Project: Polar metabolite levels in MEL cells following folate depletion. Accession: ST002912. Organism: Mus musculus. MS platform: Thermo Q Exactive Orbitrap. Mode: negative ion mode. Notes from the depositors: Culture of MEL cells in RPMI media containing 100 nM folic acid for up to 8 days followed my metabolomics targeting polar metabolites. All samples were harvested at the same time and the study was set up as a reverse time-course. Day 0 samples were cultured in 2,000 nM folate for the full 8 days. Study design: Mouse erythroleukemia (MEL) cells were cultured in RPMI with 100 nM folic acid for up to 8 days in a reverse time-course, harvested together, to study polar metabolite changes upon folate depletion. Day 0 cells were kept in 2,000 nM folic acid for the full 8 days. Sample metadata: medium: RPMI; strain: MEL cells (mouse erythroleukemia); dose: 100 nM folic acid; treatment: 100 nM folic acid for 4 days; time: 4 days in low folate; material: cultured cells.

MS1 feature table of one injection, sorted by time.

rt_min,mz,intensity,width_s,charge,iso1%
4.85,234.151,2.4e4,42,-,-
4.85,297.281,2.3e4,22,-,-
4.85,320.957,2.2e4,12,-,-
4.88,99.045,2.9e4,58,-,-
4.88,165.092,2.3e4,10,-,-
4.90,156.076,1.2e5,19,-,-
4.90,214.092,4.8e4,22,-,-
4.90,275.169,3.4e4,52,-,-
4.90,213.078,3.3e4,41,-,-
4.90,314.137,3.2e4,10,-,-
4.90,794.558,2.6e4,19,-,-
4.92,174.092,5.7e4,15,-,-
4.92,129.014,5.1e4,31,-,-
4.92,204.065,4.6e4,15,-,-
4.92,176.104,3.7e4,14,-,-
4.92,94.950,3.4e4,52,-,-
4.92,309.281,3.1e4,19,-,-
4.92,148.953,2.9e4,34,-,-
4.92,102.020,2.8e4,9,-,-
4.92,167.071,2.7e4,13,-,-
4.95,130.051,3.8e5,32,-,-
4.95,190.073,7.3e4,42,-,-
4.95,295.997,5.1e4,23,-,-
4.95,187.062,3.6e4,22,-,-
4.95,272.966,3.4e4,31,-,-
4.95,238.010,3.2e4,20,-,-
4.95,225.150,2.8e4,36,-,-
4.95,204.089,2.4e4,26,-,-
4.95,296.991,2.4e4,17,-,-
4.95,152.015,2.2e4,28,-,-
4.97,148.062,7.9e4,23,-,-
4.97,133.014,7.4e4,17,-,-
4.97,187.073,5.6e4,35,-,-
4.97,216.088,5.5e4,44,-,-
4.97,138.988,5.4e4,60,-,-
4.97,252.074,2.9e4,28,-,-
4.97,168.067,2.7e4,13,-,-
5.00,245.078,3.8e4,55,-,-
5.00,94.956,3.4e4,209,-,-
5.00,460.332,3.2e4,34,-,-
5.00,126.056,2.9e4,10,-,-
5.00,348.117,2.8e4,9,-,-
5.00,226.109,2.6e4,32,-,-
5.00,260.130,2.6e4,39,-,-
5.02,373.973,3.1e4,60,-,-
5.02,303.201,3.0e4,71,-,-
5.02,139.052,2.9e4,13,-,-
5.02,322.025,2.6e4,17,-,-
5.02,297.918,2.2e4,9,-,-
5.05,306.078,4.7e4,84,-,-
5.05,263.166,2.5e4,16,-,-
5.07,129.039,3.2e4,22,-,-
5.07,151.040,2.9e4,22,-,-
5.07,241.145,2.7e4,23,-,-
5.09,135.971,4.3e5,39,-,-
5.09,181.051,1.6e5,32,-,-
5.09,370.870,9.5e4,10,-,-
5.09,292.892,8.4e4,23,-,-
5.09,233.925,5.4e4,13,-,-
5.09,254.907,5.4e4,10,-,-
5.09,430.837,4.5e4,6,-,-
5.09,288.121,4.0e4,58,-,-
5.09,151.052,2.6e4,13,-,-
5.12,144.976,3.8e5,77,-,-
5.12,232.925,3.3e5,9,-,-
5.12,310.903,1.2e5,7,-,-
5.12,194.940,1.1e5,10,-,-
5.12,173.958,9.2e4,9,-,-
5.12,252.111,5.0e4,22,-,-
5.12,173.027,5.0e4,32,-,-
5.12,125.901,4.8e4,15,-,-
5.12,201.114,3.8e4,65,-,-
5.12,252.995,3.3e4,72,-,-
5.12,94.951,2.8e4,20,-,-
5.12,234.922,2.8e4,6,-,-
5.12,242.008,2.5e4,13,-,-
5.12,308.297,2.2e4,15,-,-
5.12,314.888,2.1e4,10,-,-
5.17,145.087,2.5e4,19,-,-
5.19,135.067,7.2e4,22,-,-
5.19,241.182,2.6e4,51,-,-
5.22,142.051,5.1e4,101,-,-
5.22,172.002,2.4e4,22,-,-
5.22,109.077,2.3e4,34,-,-
5.24,110.036,2.6e4,23,-,-
5.27,137.105,3.7e5,6,-,-
5.27,256.971,2.3e5,26,-,-
5.27,258.968,7.7e4,28,-,-
5.27,328.046,7.3e4,58,-,-
5.27,125.900,4.5e4,28,-,-
5.27,220.179,3.0e4,26,-,-
5.27,167.932,2.3e4,13,-,-
5.29,96.978,3.8e5,9,-,-
5.29,82.954,3.8e5,26,-,-
5.29,226.084,2.2e5,19,-,-
5.29,91.040,1.4e5,16,-,-
5.29,84.951,1.2e5,26,-,-
5.29,140.048,8.3e4,18,-,-
5.29,168.082,6.0e4,205,-,-
5.29,289.993,4.7e4,25,-,-
5.29,212.166,2.9e4,7,-,-
5.29,191.011,2.7e4,9,-,-
5.31,297.918,2.7e4,18,-,-
5.31,311.151,2.6e4,13,-,-
5.34,89.022,7.0e4,9,-,-
5.34,360.889,3.4e4,25,-,-
5.34,351.114,3.1e4,23,-,-
5.34,127.898,2.7e4,9,-,-
5.34,261.150,2.4e4,7,-,-
5.34,309.281,2.3e4,15,-,-
5.36,274.982,5.1e4,25,-,-
5.36,154.051,2.6e4,35,-,-
5.39,130.082,9.3e4,9,-,-
5.39,156.944,8.1e4,216,-,-
5.39,295.183,3.8e4,17,-,-
5.39,177.093,2.9e4,35,-,-
5.39,140.072,2.7e4,12,-,-
5.39,235.135,2.4e4,29,-,-
5.39,182.989,2.3e4,15,-,-
5.41,114.937,1.0e5,20,-,-
5.41,126.020,7.1e4,71,-,-
5.41,80.012,6.7e4,254,-,-
5.41,120.973,4.4e4,60,-,-
5.41,139.976,4.2e4,41,-,-
5.41,129.031,3.4e4,51,-,-
5.41,165.093,2.6e4,34,-,-
5.41,181.088,2.2e4,19,-,-
5.44,96.978,3.9e5,30,-,-
5.44,191.108,4.4e4,38,-,-
5.44,155.108,3.4e4,30,-,-
5.44,385.094,3.2e4,78,-,-
5.44,310.177,3.2e4,35,-,-
5.44,220.888,3.1e4,39,-,-
5.44,299.150,2.3e4,9,-,-
5.44,164.036,2.2e4,10,-,-
5.46,114.020,2.1e5,91,-,-
5.46,130.040,4.9e4,25,-,-
5.46,145.984,4.1e4,73,-,-
5.46,257.925,3.8e4,36,-,-
5.46,141.093,3.5e4,23,-,-
5.46,255.124,3.3e4,22,-,-
5.46,227.130,3.0e4,84,-,-
5.48,86.025,4.7e4,103,-,-
5.48,77.970,4.5e4,206,-,-
5.48,173.119,4.2e4,27,-,-
5.48,311.151,4.2e4,10,-,-
5.48,127.052,4.2e4,97,-,-
5.48,308.297,2.8e4,20,-,-
5.48,485.186,2.4e4,13,-,-
5.51,136.102,2.7e5,20,-,-
5.51,132.092,1.2e5,16,-,-
5.51,131.085,7.5e4,22,-,-
5.51,136.108,5.4e4,19,-,-
5.51,304.105,4.7e4,19,-,-
5.51,372.027,2.9e4,35,-,-
5.51,128.981,2.3e4,23,-,-
5.51,200.016,2.3e4,14,-,-
5.53,371.976,5.6e4,78,-,-
5.53,146.966,5.2e4,38,-,-
5.53,235.954,4.4e4,20,-,-
5.53,251.004,3.4e4,35,-,-
5.53,127.040,3.3e4,65,-,-
5.53,94.950,3.2e4,22,-,-
5.53,208.078,3.1e4,25,-,-
5.53,251.016,3.1e4,48,-,-
5.53,467.194,2.6e4,13,-,-
5.53,166.015,2.4e4,17,-,-
5.56,170.080,4.7e4,19,-,-
5.56,99.045,3.1e4,17,-,-
5.56,113.061,3.0e4,38,-,-
5.56,216.020,2.6e4,19,-,-
5.56,139.052,2.4e4,41,-,-
5.58,130.093,1.8e5,19,-,-
5.58,130.083,1.5e5,19,-,-
5.58,269.027,7.9e4,32,-,-
5.58,94.984,7.6e4,17,-,-
5.58,261.007,7.5e4,51,-,-
5.58,130.137,4.5e4,39,-,-
5.58,199.062,3.0e4,10,-,-
5.58,154.037,2.8e4,38,-,-
5.58,153.093,2.7e4,22,-,-
5.60,130.092,1.3e5,17,-,-
5.60,188.021,8.0e4,58,-,-
5.60,245.048,6.6e4,12,-,-
5.60,140.966,6.6e4,238,-,-
5.60,242.008,5.1e4,9,-,-
5.60,347.044,4.9e4,17,-,-
5.60,256.058,3.9e4,16,-,-
5.63,99.009,4.8e5,6,-,-
5.63,193.072,2.5e5,17,-,-
5.63,146.046,9.7e4,36,-,-
5.63,89.047,8.3e4,14,-,-
5.63,250.039,7.6e4,56,-,-
5.63,129.025,7.0e4,16,-,-
5.63,130.127,5.1e4,20,-,-
5.63,144.067,3.6e4,67,-,-
5.63,107.934,2.9e4,16,-,-
5.63,311.296,2.9e4,23,-,-
5.63,148.026,2.9e4,13,-,-
5.65,257.090,2.3e5,17,1,13
